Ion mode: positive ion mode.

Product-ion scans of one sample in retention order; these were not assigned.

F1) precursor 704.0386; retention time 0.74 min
# Peak m/z	Height (%)
330.9977	5
414.9585	5
418.3555	4
423.4592	6
430.3969	6
450.0045	5
463.5011	5
474.0081	4
514.2079	6
518.0014	5
539.0178	4
545.9290	5
595.3942	4
601.0273	5
622.0397	15
637.9678	4
644.0129	100
644.9869	17
645.0192	11
645.9872	6
677.9964	4
684.0183	4

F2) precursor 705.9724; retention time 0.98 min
# Peak m/z	Height (%)
86.0947	6
273.9739	6
288.0186	5
319.9986	5
324.9286	5
351.9652	5
351.9978	7
358.9106	5
422.9315	5
507.0405	7
510.0110	4
527.9559	4
582.0099	6
587.3351	10
602.0219	5
603.0524	8
644.0066	100
645.0001	25
659.9759	7
677.9803	6
685.9170	4
693.8829	4

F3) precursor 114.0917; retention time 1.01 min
# Peak m/z	Height (%)
90.9480	20
114.0919	100

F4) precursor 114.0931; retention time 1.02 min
# Peak m/z	Height (%)
86.0606	14
90.9482	4
112.0695	6
114.0911	100

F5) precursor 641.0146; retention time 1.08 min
# Peak m/z	Height (%)
210.9184	12
228.9977	22
254.9191	16
276.9207	13
322.9520	15
333.9945	15
337.1006	17
391.9781	15
407.9585	16
420.9819	21
443.8840	18
472.9183	19
486.0968	12
505.4059	16
536.8016	13
537.0038	19
541.0178	21
582.0197	38
602.0292	21
603.0269	16
622.0284	13
641.0066	100

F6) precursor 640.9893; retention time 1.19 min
# Peak m/z	Height (%)
115.0395	97
169.9955	46
276.9461	100
304.8753	49
374.8728	54
374.9111	97
412.7549	46
439.0900	66
459.9770	46
464.8611	51
468.9292	46
504.0745	60
536.9144	46
562.0238	49
566.9841	63
587.0397	57
596.9500	80
597.1774	51
602.0568	63
606.1824	57
619.9756	74

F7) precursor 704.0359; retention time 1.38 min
# Peak m/z	Height (%)
204.9688	3
210.9554	3
275.9999	4
295.1641	3
301.0292	4
330.9431	3
369.9106	3
375.0112	3
378.8670	3
415.9041	3
451.8454	3
481.9960	4
502.7112	3
579.9603	3
593.5202	3
602.0272	5
603.0182	3
644.0125	100
644.1134	4
645.0090	15
646.0089	6
686.9819	3

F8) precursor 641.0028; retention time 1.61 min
# Peak m/z	Height (%)
289.0469	23
315.0366	20
322.7607	21
350.9471	18
382.0500	18
388.8742	21
391.9760	19
395.1109	30
421.0327	20
429.3983	34
467.9366	17
470.8279	17
481.2379	19
522.4818	17
548.0381	18
563.8431	17
571.0005	24
598.0057	17
602.0210	20
622.0261	20
631.4808	23
641.0104	100

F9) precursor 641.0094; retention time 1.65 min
# Peak m/z	Height (%)
188.0164	21
250.9054	13
268.9068	17
284.0603	18
289.0033	23
343.7446	16
357.9574	26
366.4533	15
373.9387	25
375.9848	19
385.0081	15
386.9729	13
417.9712	16
444.4975	21
446.9527	17
473.5229	16
519.1155	14
541.9952	15
543.0035	14
602.0340	23
619.9463	14
641.0007	100

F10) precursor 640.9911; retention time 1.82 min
# Peak m/z	Height (%)
83.0248	41
162.9554	20
225.9981	27
228.9733	33
229.9703	26
245.9150	25
285.9386	24
305.2217	21
378.2486	37
393.9235	26
398.8354	20
400.9288	22
474.0007	33
482.9114	24
517.9947	38
524.5464	21
535.5204	25
539.4272	24
562.0214	19
582.0135	32
602.0174	53
640.9969	100

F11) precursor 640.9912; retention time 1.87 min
# Peak m/z	Height (%)
201.0071	22
201.9948	26
217.0736	25
246.9185	27
271.9325	26
276.9903	27
290.9771	24
299.9615	27
358.9968	22
383.0714	28
387.0042	22
420.0383	26
454.5016	27
457.9803	30
493.0598	21
508.4590	27
516.0838	24
519.0704	29
568.9229	26
593.3779	26
599.9638	25
640.9969	100

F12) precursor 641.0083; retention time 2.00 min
# Peak m/z	Height (%)
217.9982	27
268.0032	30
288.8251	21
330.9856	19
351.2173	23
357.9602	26
406.9559	29
418.4796	21
419.2110	26
421.0634	19
433.0262	23
456.9840	31
462.8993	32
498.3572	22
514.9667	27
522.8887	22
546.9116	20
571.0245	24
582.3853	26
584.1573	28
622.0310	22
641.0055	100
